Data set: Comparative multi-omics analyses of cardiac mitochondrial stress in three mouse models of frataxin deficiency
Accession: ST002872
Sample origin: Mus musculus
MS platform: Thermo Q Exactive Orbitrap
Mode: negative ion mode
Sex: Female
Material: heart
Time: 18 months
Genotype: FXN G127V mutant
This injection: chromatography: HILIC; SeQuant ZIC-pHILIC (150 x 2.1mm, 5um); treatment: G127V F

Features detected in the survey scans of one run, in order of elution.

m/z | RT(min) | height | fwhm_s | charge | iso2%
264.474 | 13.51 | 2.8e4 | 18 | - | -
823.044 | 13.51 | 2.3e4 | 8 | - | -
294.484 | 13.51 | 2.2e4 | 13 | - | -
160.962 | 13.51 | 2.2e4 | 10 | - | -
579.019 | 13.51 | 2.0e4 | 11 | - | -
437.033 | 13.51 | 1.9e4 | 9 | - | -
250.145 | 13.51 | 1.7e4 | 20 | - | -
129.970 | 13.51 | 1.6e4 | 17 | - | -
766.017 | 13.54 | 4.1e4 | 14 | - | -
89.007 | 13.54 | 3.6e4 | 244 | - | -
787.997 | 13.54 | 2.1e4 | 15 | - | -
252.491 | 13.54 | 2.1e4 | 11 | - | -
316.981 | 13.54 | 2.0e4 | 15 | - | -
188.035 | 13.54 | 1.9e4 | 21 | - | -
196.895 | 13.56 | 1.5e5 | 22 | - | -
125.024 | 13.56 | 1.1e5 | 325 | - | -
475.030 | 13.56 | 3.1e4 | 13 | - | -
316.044 | 13.56 | 2.9e4 | 18 | - | -
736.987 | 13.56 | 2.8e4 | 13 | - | -
170.997 | 13.56 | 2.8e4 | 63 | - | -
169.025 | 13.56 | 1.8e4 | 249 | - | -
165.019 | 13.58 | 1.3e5 | 20 | - | -
378.981 | 13.58 | 1.3e5 | 19 | - | -
293.486 | 13.58 | 8.3e4 | 28 | - | -
300.039 | 13.58 | 5.0e4 | 14 | - | -
416.966 | 13.58 | 4.0e4 | 14 | - | -
742.068 | 13.58 | 3.4e4 | 19 | - | -
574.935 | 13.58 | 2.5e4 | 5 | - | -
200.056 | 13.58 | 1.6e4 | 21 | - | -
564.063 | 13.60 | 1.8e4 | 8 | - | -
476.958 | 13.62 | 6.1e4 | 15 | - | -
587.978 | 13.62 | 5.8e4 | 30 | - | -
150.001 | 13.62 | 3.5e4 | 34 | - | -
498.941 | 13.62 | 2.3e4 | 13 | - | -
103.043 | 13.62 | 1.5e4 | 22 | - | -
423.022 | 13.64 | 7.5e4 | 12 | - | -
128.040 | 13.64 | 2.3e4 | 55 | - | -
121.004 | 13.64 | 1.6e4 | 29 | - | -
292.923 | 13.66 | 4.8e4 | 25 | - | -
306.940 | 13.66 | 4.1e4 | 17 | - | -
125.900 | 13.66 | 2.2e4 | 63 | - | -
415.036 | 13.66 | 2.0e4 | 12 | - | -
106.041 | 13.66 | 1.8e4 | 26 | - | -
422.026 | 13.66 | 1.6e4 | 5 | - | -
176.936 | 13.69 | 1.4e5 | 47 | - | -
338.066 | 13.69 | 9.1e4 | 18 | - | -
336.887 | 13.69 | 3.6e4 | 47 | - | -
286.033 | 13.69 | 2.0e4 | 22 | - | -
288.084 | 13.69 | 1.7e4 | 17 | - | -
239.140 | 13.69 | 1.6e4 | 8 | - | -
216.928 | 13.71 | 1.3e5 | 49 | - | -
373.100 | 13.71 | 4.0e4 | 13 | - | -
527.970 | 13.71 | 3.4e4 | 30 | - | -
228.996 | 13.71 | 3.0e4 | 17 | - | -
247.166 | 13.71 | 2.9e4 | 23 | - | -
128.030 | 13.71 | 2.3e4 | 88 | - | -
326.973 | 13.71 | 2.1e4 | 14 | - | -
152.071 | 13.71 | 1.7e4 | 58 | - | -
156.001 | 13.71 | 1.6e4 | 69 | - | -
603.961 | 13.71 | 1.5e4 | 19 | - | -
314.905 | 13.73 | 5.6e4 | 46 | - | -
351.057 | 13.73 | 4.6e4 | 14 | - | -
198.918 | 13.73 | 3.7e4 | 50 | - | -
150.001 | 13.73 | 3.3e4 | 9 | - | -
625.946 | 13.73 | 2.9e4 | 25 | - | -
412.882 | 13.73 | 2.2e4 | 27 | - | -
181.025 | 13.73 | 2.0e4 | 284 | - | -
261.073 | 13.73 | 1.7e4 | 9 | - | -
185.057 | 13.73 | 1.6e4 | 23 | - | -
280.013 | 13.75 | 3.0e4 | 31 | - | -
272.000 | 13.75 | 2.9e4 | 14 | - | -
135.035 | 13.75 | 2.4e4 | 20 | - | -
162.077 | 13.75 | 2.0e4 | 239 | - | -
191.046 | 13.75 | 1.6e4 | 14 | - | -
171.041 | 13.75 | 1.5e4 | 44 | - | -
319.055 | 13.77 | 2.9e4 | 17 | - | -
135.034 | 13.77 | 2.0e4 | 20 | - | -
127.034 | 13.77 | 1.7e4 | 46 | - | -
127.076 | 13.77 | 1.5e4 | 14 | - | -
205.025 | 13.77 | 1.5e4 | 20 | - | -
152.002 | 13.84 | 2.5e4 | 22 | - | -
402.011 | 13.84 | 2.3e4 | 18 | - | -
633.126 | 13.86 | 1.2e5 | 14 | 1 | -
282.029 | 13.86 | 7.4e4 | 16 | - | -
709.121 | 13.86 | 6.8e4 | 16 | 1 | -
731.103 | 13.86 | 6.3e4 | 13 | 1 | -
753.084 | 13.86 | 2.6e4 | 13 | - | -
829.079 | 13.86 | 2.1e4 | 13 | - | -
327.114 | 13.86 | 1.5e4 | 35 | - | -
306.067 | 13.88 | 6.5e4 | 14 | 2 | -
247.057 | 13.88 | 3.2e4 | 13 | - | -
655.108 | 13.88 | 2.1e4 | 13 | - | -
146.046 | 13.90 | 1.4e5 | 20 | - | -
195.992 | 13.90 | 9.8e4 | 17 | - | -
239.140 | 13.90 | 1.7e4 | 34 | - | -
153.067 | 13.90 | 1.6e4 | 54 | - | -
192.958 | 13.90 | 1.5e4 | 26 | - | -
190.036 | 13.92 | 7.1e4 | 13 | - | -
157.025 | 13.95 | 1.8e4 | 169 | - | -
172.958 | 13.95 | 1.5e4 | 22 | - | -
